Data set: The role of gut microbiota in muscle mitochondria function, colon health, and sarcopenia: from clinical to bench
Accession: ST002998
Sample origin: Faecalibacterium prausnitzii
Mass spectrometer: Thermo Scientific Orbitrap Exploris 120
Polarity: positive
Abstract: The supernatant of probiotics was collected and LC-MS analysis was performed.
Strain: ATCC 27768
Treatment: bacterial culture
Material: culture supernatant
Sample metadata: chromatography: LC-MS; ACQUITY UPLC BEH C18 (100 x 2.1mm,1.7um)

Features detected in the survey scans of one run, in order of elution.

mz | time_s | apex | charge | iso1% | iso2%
405.2 | 115 | 3.3e5 | - | - | -
402.2 | 115 | 2.7e5 | - | - | -
247.1 | 115 | 1.9e6 | - | - | -
184.1 | 115 | 1.3e6 | - | - | -
326.2 | 115 | 1.2e6 | - | - | -
152.1 | 115 | 9.7e5 | - | - | -
183.1 | 115 | 9.0e5 | - | - | -
495.3 | 115 | 6.5e5 | - | - | -
689.4 | 115 | 5.9e5 | 1 | 50 | -
352.2 | 115 | 5.2e5 | - | - | -
503.3 | 115 | 4.7e5 | - | - | -
650.4 | 115 | 2.9e5 | - | - | -
627.4 | 115 | 2.8e5 | - | - | -
517.2 | 115 | 2.8e5 | - | - | -
718.3 | 115 | 2.8e5 | - | - | -
451.3 | 115 | 2.3e5 | - | - | -
514.3 | 115 | 2.3e5 | - | - | -
298.1 | 116 | 1.8e6 | - | - | -
470.3 | 116 | 1.6e6 | - | - | -
693.4 | 116 | 1.4e6 | - | - | -
186.1 | 116 | 1.3e6 | - | - | -
258.1 | 116 | 5.9e5 | - | - | -
277.1 | 116 | 5.6e5 | 1 | 27 | -
657.3 | 116 | 4.2e5 | - | - | -
642.3 | 116 | 4.1e5 | - | - | -
300.2 | 116 | 3.4e5 | - | - | -
242.1 | 117 | 1.8e6 | - | - | -
489.3 | 117 | 1.5e6 | 1 | 27 | -
163.1 | 117 | 1.3e6 | - | - | -
332.2 | 117 | 1.2e6 | - | - | -
684.4 | 117 | 1.0e6 | - | - | -
322.2 | 117 | 8.1e5 | - | - | -
351.1 | 117 | 6.5e5 | - | - | -
321.1 | 117 | 4.3e5 | - | - | -
733.4 | 117 | 3.7e5 | - | - | -
706.3 | 117 | 3.0e5 | - | - | -
255.1 | 117 | 2.9e5 | - | - | -
169.1 | 117 | 1.8e6 | - | - | -
389.2 | 117 | 1.3e6 | - | - | -
435.3 | 117 | 1.2e6 | - | - | -
